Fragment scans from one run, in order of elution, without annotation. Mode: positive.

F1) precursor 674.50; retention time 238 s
'207.037': 168,
'226.044': 351,
'242.013': 261,
'257.992': 394,
'295.102': 177,
'341.015': 551,
'342.022': 358,
'355.070': 1000,
'356.077': 194,
'357.077': 194,
'359.030': 221,
'429.093': 644,
'430.094': 374,
'439.006': 161,
'482.202': 169,
'483.303': 226,
'489.020': 511,
'666.579': 265

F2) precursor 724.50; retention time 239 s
'112.896': 471,
'204.062': 365,
'220.032': 508,
'226.047': 366,
'242.020': 1000,
'257.991': 873,
'429.076': 411,
'437.046': 448,
'439.364': 478,
'463.370': 461,
'465.421': 462,
'467.372': 462,
'551.500': 437,
'562.989': 471,
'612.132': 421,
'702.909': 376,
'715.194': 532,
'722.206': 533

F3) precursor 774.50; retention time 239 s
'112.894': 322,
'207.026': 252,
'220.035': 206,
'242.021': 291,
'257.991': 431,
'281.053': 622,
'379.117': 205,
'429.088': 652,
'495.399': 206,
'578.549': 223,
'605.153': 228,
'644.925': 235,
'676.860': 181,
'752.840': 191,
'758.242': 770,
'759.220': 451,
'760.208': 1000,
'761.213': 384

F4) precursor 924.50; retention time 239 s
'112.898': 266,
'228.941': 230,
'257.999': 523,
'361.916': 438,
'418.035': 233,
'429.086': 358,
'764.568': 421,
'782.893': 320,
'852.270': 1000,
'906.284': 688,
'907.279': 573,
'908.853': 868,
'909.194': 459,
'909.248': 518,
'909.803': 344,
'911.951': 345,
'918.034': 346,
'922.004': 637

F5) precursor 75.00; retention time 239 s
'53.003': 205,
'53.039': 66,
'55.055': 146,
'56.050': 59,
'57.056': 68,
'59.050': 1000,
'60.045': 606,
'61.027': 59,
'61.038': 174,
'65.040': 47,
'67.052': 54,
'69.046': 181,
'69.068': 41,
'70.066': 93

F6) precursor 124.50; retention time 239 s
'55.053': 91,
'56.048': 50,
'58.064': 146,
'59.048': 155,
'65.038': 105,
'69.069': 171,
'70.064': 70,
'73.064': 61,
'77.037': 88,
'79.053': 70,
'84.044': 57,
'86.059': 44,
'86.094': 1000,
'87.097': 77,
'91.052': 227,
'118.085': 208,
'119.045': 85,
'121.026': 46

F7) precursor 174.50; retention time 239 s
'77.039': 134,
'91.055': 524,
'92.057': 73,
'95.050': 215,
'107.050': 87,
'119.050': 584,
'120.053': 74,
'123.045': 604,
'124.048': 55,
'136.077': 1000,
'137.080': 157,
'147.045': 242,
'162.115': 77,
'163.042': 49,
'165.056': 464,
'166.058': 79,
'169.037': 49,
'171.115': 81

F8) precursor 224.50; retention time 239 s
'70.064': 153,
'77.037': 170,
'91.052': 200,
'111.114': 178,
'129.070': 203,
'133.097': 172,
'142.085': 203,
'149.022': 384,
'159.065': 166,
'165.056': 204,
'176.064': 195,
'177.125': 211,
'203.052': 168,
'204.063': 285,
'205.157': 1000,
'206.161': 165,
'219.174': 169,
'220.183': 195

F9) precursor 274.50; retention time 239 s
'57.070': 42,
'86.096': 162,
'104.107': 48,
'121.028': 81,
'132.103': 280,
'137.047': 45,
'149.023': 1000,
'150.028': 95,
'150.080': 43,
'154.085': 96,
'176.065': 47,
'192.039': 45,
'205.087': 66,
'226.044': 89

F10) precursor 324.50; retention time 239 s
'111.115': 126,
'132.102': 339,
'133.101': 163,
'136.074': 402,
'154.082': 125,
'165.053': 470,
'176.065': 764,
'177.067': 139,
'179.090': 131,
'182.080': 1000,
'192.040': 203,
'197.924': 168,
'203.050': 337,
'204.061': 755,
'226.044': 274,
'242.020': 254,
'293.878': 134,
'301.145': 164

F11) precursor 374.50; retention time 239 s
'73.046': 355,
'149.022': 199,
'176.064': 156,
'182.081': 184,
'192.040': 100,
'204.063': 169,
'226.044': 241,
'242.017': 154,
'250.967': 162,
'266.998': 651,
'267.998': 284,
'268.993': 219,
'281.051': 148,
'355.069': 1000,
'356.070': 473,
'357.067': 296,
'371.098': 440,
'372.099': 127

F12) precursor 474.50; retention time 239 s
'147.065': 368,
'207.032': 367,
'208.022': 131,
'221.085': 400,
'226.044': 462,
'242.022': 231,
'281.055': 219,
'324.990': 166,
'341.019': 1000,
'342.020': 390,
'343.020': 262,
'369.118': 236,
'429.086': 524,
'430.085': 227,
'445.121': 679,
'446.123': 204,
'447.117': 232,
'462.141': 130

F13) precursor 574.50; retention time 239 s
'176.065': 255,
'192.039': 277,
'221.088': 334,
'226.046': 604,
'242.019': 1000,
'257.994': 451,
'313.274': 227,
'317.988': 198,
'443.862': 235,
'523.467': 257,
'535.168': 407,
'536.213': 279,
'551.220': 486,
'551.544': 224,
'557.453': 338,
'560.996': 323,
'568.519': 341,
'571.494': 266

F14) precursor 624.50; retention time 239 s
'221.089': 82,
'281.055': 56,
'355.073': 312,
'356.078': 138,
'357.074': 58,
'371.115': 84,
'425.954': 58,
'487.071': 56,
'601.860': 50,
'609.220': 50,
'610.186': 1000,
'611.190': 601,
'612.181': 557,
'613.192': 124,
'614.183': 139,
'618.376': 57,
'618.974': 57,
'622.943': 57

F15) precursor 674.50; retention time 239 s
'220.037': 337,
'242.015': 753,
'257.993': 581,
'341.020': 950,
'429.087': 1000,
'431.075': 377,
'487.082': 530,
'618.952': 672,
'650.948': 689,
'651.712': 383,
'652.939': 384,
'654.116': 307,
'656.506': 462,
'660.939': 932,
'661.945': 971,
'662.875': 542,
'664.989': 310,
'668.539': 390

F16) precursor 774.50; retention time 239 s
'242.020': 534,
'257.995': 731,
'281.051': 372,
'341.017': 299,
'468.388': 393,
'469.377': 391,
'483.371': 333,
'493.388': 405,
'503.106': 338,
'758.222': 1000,
'759.211': 723,
'760.238': 277,
'761.210': 361,
'761.786': 361,
'762.155': 277,
'766.659': 644,
'767.678': 278,
'769.659': 390

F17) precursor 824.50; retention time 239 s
'112.898': 747,
'114.893': 408,
'242.023': 1000,
'257.996': 660,
'281.048': 305,
'355.067': 576,
'429.089': 379,
'539.436': 281,
'551.489': 284,
'552.498': 284,
'577.522': 771,
'580.547': 365,
'623.954': 302,
'801.797': 428,
'803.786': 343,
'810.724': 391,
'821.648': 260,
'822.746': 434

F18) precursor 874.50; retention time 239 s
'220.036': 649,
'226.044': 228,
'257.994': 919,
'552.546': 267,
'577.545': 1000,
'578.538': 273,
'579.548': 411,
'580.547': 365,
'605.559': 279,
'698.940': 605,
'771.235': 420,
'851.197': 441,
'853.770': 774,
'853.885': 221,
'854.748': 332,
'857.703': 443,
'867.708': 223,
'872.878': 335

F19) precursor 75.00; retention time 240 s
'53.001': 133,
'53.037': 56,
'55.052': 63,
'56.049': 52,
'57.056': 115,
'58.065': 49,
'59.048': 1000,
'60.043': 282,
'61.025': 55,
'61.040': 66,
'65.038': 142,
'69.043': 94,
'69.068': 48

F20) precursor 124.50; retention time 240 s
'55.053': 100,
'57.058': 64,
'58.065': 188,
'59.049': 142,
'59.071': 53,
'65.038': 95,
'69.070': 186,
'70.065': 82,
'73.064': 62,
'77.038': 72,
'83.057': 45,
'84.045': 60,
'86.095': 1000,
'87.099': 106,
'91.053': 177,
'107.048': 44,
'118.086': 253,
'119.049': 77

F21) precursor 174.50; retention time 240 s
'65.039': 60,
'77.039': 135,
'91.055': 493,
'92.058': 56,
'95.050': 211,
'107.049': 87,
'118.065': 62,
'119.049': 534,
'120.054': 59,
'123.044': 594,
'136.076': 1000,
'137.078': 136,
'147.045': 242,
'149.025': 69,
'162.112': 72,
'165.055': 449,
'166.057': 58,
'171.112': 87

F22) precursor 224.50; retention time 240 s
'70.065': 155,
'111.116': 169,
'119.086': 147,
'129.071': 267,
'142.085': 354,
'145.100': 241,
'149.021': 482,
'159.065': 218,
'161.095': 149,
'165.059': 251,
'176.065': 213,
'203.050': 278,
'204.061': 431,
'205.158': 1000,
'206.163': 206,
'214.091': 150,
'219.173': 252,
'220.180': 431

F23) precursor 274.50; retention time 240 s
'86.097': 57,
'121.031': 51,
'132.100': 145,
'149.024': 1000,
'150.029': 110,
'154.084': 75,
'176.066': 50,
'205.087': 81,
'226.047': 71

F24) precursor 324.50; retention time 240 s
'98.983': 114,
'132.102': 271,
'136.074': 345,
'142.937': 116,
'165.053': 534,
'174.994': 125,
'176.064': 795,
'182.080': 1000,
'192.038': 274,
'197.927': 220,
'203.051': 231,
'204.061': 631,
'205.065': 148,
'208.013': 132,
'226.045': 416,
'242.020': 165,
'307.240': 143,
'313.276': 156

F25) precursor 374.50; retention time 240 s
'73.047': 210,
'147.062': 68,
'149.022': 234,
'176.065': 126,
'182.080': 216,
'204.062': 152,
'226.045': 260,
'242.017': 114,
'250.967': 82,
'266.999': 532,
'267.999': 132,
'268.994': 110,
'281.052': 144,
'355.069': 1000,
'356.070': 310,
'357.066': 298,
'371.098': 440,
'372.101': 228

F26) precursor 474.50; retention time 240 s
'147.065': 278,
'207.033': 224,
'221.085': 293,
'226.046': 212,
'242.021': 172,
'281.053': 180,
'295.106': 155,
'341.021': 688,
'342.017': 252,
'343.016': 149,
'369.117': 243,
'429.090': 664,
'430.087': 197,
'431.085': 161,
'445.121': 1000,
'446.122': 429,
'447.113': 290,
'459.171': 212

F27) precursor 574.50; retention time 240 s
'112.894': 254,
'176.066': 501,
'180.891': 236,
'221.084': 544,
'226.047': 549,
'242.021': 1000,
'257.996': 465,
'296.113': 260,
'369.126': 240,
'437.101': 417,
'549.612': 234,
'551.234': 354,
'551.421': 234,
'551.510': 383,
'560.987': 832,
'563.444': 237,
'567.447': 238,
'567.508': 297

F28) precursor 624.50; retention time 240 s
'207.033': 80,
'221.087': 187,
'242.017': 84,
'257.995': 68,
'267.006': 85,
'281.052': 93,
'355.072': 570,
'356.072': 226,
'357.075': 108,
'594.183': 71,
'605.569': 72,
'610.185': 1000,
'611.190': 600,
'612.181': 444,
'613.192': 142,
'614.195': 117,
'614.582': 61,
'615.211': 113

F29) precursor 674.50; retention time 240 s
'112.893': 283,
'170.056': 224,
'192.036': 214,
'204.064': 221,
'220.040': 280,
'221.086': 461,
'226.047': 464,
'242.021': 629,
'257.991': 248,
'281.045': 258,
'341.018': 1000,
'342.018': 286,
'343.019': 222,
'400.979': 465,
'429.081': 871,
'431.083': 356,
'575.536': 368,
'666.558': 396

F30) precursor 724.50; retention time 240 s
'112.897': 461,
'192.043': 328,
'220.041': 436,
'226.045': 588,
'242.021': 1000,
'257.995': 943,
'455.342': 415,
'463.901': 299,
'467.399': 542,
'684.947': 291,
'700.910': 367,
'702.863': 294,
'707.536': 517,
'711.659': 296,
'713.272': 297,
'715.197': 445,
'718.441': 521,
'721.252': 298

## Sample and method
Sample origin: Homo sapiens
Instrument: TripleTOF 5600+
Method: SWATH positive mode
Material: serum
Clinical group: NASH with hepatocellular carcinoma
Dataset: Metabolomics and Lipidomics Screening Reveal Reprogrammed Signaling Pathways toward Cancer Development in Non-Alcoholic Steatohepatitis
